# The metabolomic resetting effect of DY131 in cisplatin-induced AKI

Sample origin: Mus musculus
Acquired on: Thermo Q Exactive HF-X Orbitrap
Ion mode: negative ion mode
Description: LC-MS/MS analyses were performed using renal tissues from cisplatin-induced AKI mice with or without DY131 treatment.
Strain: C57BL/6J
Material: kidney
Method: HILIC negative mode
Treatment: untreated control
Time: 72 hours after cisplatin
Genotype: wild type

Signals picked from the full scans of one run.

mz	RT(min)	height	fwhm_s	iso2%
367.104	5.22	6.5e5	5	-
185.021	5.24	1.6e7	4	-
365.085	5.24	6.8e5	4	-
160.060	5.24	2.8e5	5	-
78.958	5.24	2.4e5	4	-
124.006	5.28	2.1e8	4	5
249.022	5.28	1.1e7	4	8
79.956	5.28	3.2e6	4	-
499.051	5.28	1.3e6	4	-
304.070	5.28	7.6e5	7	-
749.080	5.28	5.3e5	4	-
624.065	5.28	4.6e5	4	-
874.093	5.28	3.9e5	4	-
106.980	5.28	2.7e5	4	-
123.626	5.30	3.7e5	4	-
146.045	5.33	5.9e5	5	-
128.034	5.37	4.5e7	5	-
308.098	5.37	3.9e6	5	3
119.034	5.39	2.4e6	453	-
239.077	5.39	1.5e6	8	-
161.045	5.39	7.2e5	9	-
143.034	5.39	3.6e5	8	-
85.028	5.39	2.5e5	13	-
296.135	5.39	2.5e5	5	-
116.070	5.40	7.7e6	7	-
179.055	5.40	4.4e6	8	-
215.032	5.40	2.5e6	5	-
113.023	5.40	2.0e6	8	-
242.051	5.40	1.2e6	8	-
367.104	5.40	8.0e5	8	-
87.007	5.40	2.4e5	51	-
180.065	5.43	2.7e6	5	-
146.965	5.49	2.5e5	6	-
135.029	5.53	1.6e6	5	-
114.055	5.54	5.0e6	5	-
134.046	5.54	2.1e6	5	-
337.044	5.54	3.0e5	4	-
360.071	5.56	6.2e5	4	-
212.032	5.56	6.2e5	4	-
156.990	5.60	1.1e8	6	7
352.945	5.60	8.2e6	5	21
254.968	5.60	5.7e6	5	15
450.921	5.60	4.5e6	5	31
548.899	5.60	2.1e6	5	35
646.874	5.60	1.3e6	5	34
744.851	5.60	6.0e5	4	-
142.974	5.60	4.4e5	6	-
686.808	5.60	3.4e5	5	-
842.829	5.60	3.1e5	5	-
784.787	5.60	2.7e5	5	-
588.833	5.60	2.5e5	5	-
408.911	5.62	4.5e5	5	-
310.934	5.62	4.0e5	6	-
506.888	5.62	2.6e5	5	-
134.046	5.66	2.8e6	4	-
212.103	5.66	2.6e5	4	-
224.165	5.68	5.5e5	5	-
244.093	5.68	2.5e5	4	-
88.039	5.69	5.7e5	5	-
114.935	5.69	2.6e5	32	-
173.055	5.71	2.7e5	3	-
135.029	5.82	2.8e6	9	-
125.017	5.84	2.5e5	4	-
193.985	6.00	7.6e5	4	-
131.034	6.00	6.1e5	5	-
172.024	6.01	3.0e5	4	-
128.034	6.01	2.5e5	17	-
108.011	6.06	8.6e5	5	-
135.970	6.11	4.7e5	29	-
103.002	6.11	2.9e5	5	-
245.043	6.12	2.4e6	4	-
146.965	6.12	4.4e5	7	-
88.039	6.14	1.4e7	6	-
134.046	6.15	2.1e6	4	-
152.043	6.15	3.5e5	3	-
212.064	6.17	5.0e6	4	-
170.042	6.17	3.1e6	5	-
130.061	6.17	3.0e6	4	-
334.049	6.17	4.0e5	4	-
252.046	6.17	3.8e5	5	-
112.050	6.17	3.7e5	5	-
179.037	6.17	2.7e5	7	-
141.016	6.18	1.6e8	5	1
551.031	6.18	2.2e6	3	-
633.033	6.18	1.3e6	3	-
143.990	6.18	4.4e5	4	-
416.051	6.18	3.2e5	4	-
223.019	6.20	1.7e7	4	1
305.022	6.20	1.5e7	4	-
387.025	6.20	9.1e6	4	-
469.028	6.20	4.4e6	4	-
181.009	6.20	1.3e6	5	-
345.015	6.20	1.3e6	4	-
263.012	6.20	8.0e5	4	-
410.987	6.20	7.5e5	4	-
574.992	6.20	7.5e5	4	-
427.017	6.20	7.5e5	4	-
127.000	6.20	6.8e5	5	-
656.997	6.20	6.6e5	4	-
492.989	6.20	5.4e5	4	-
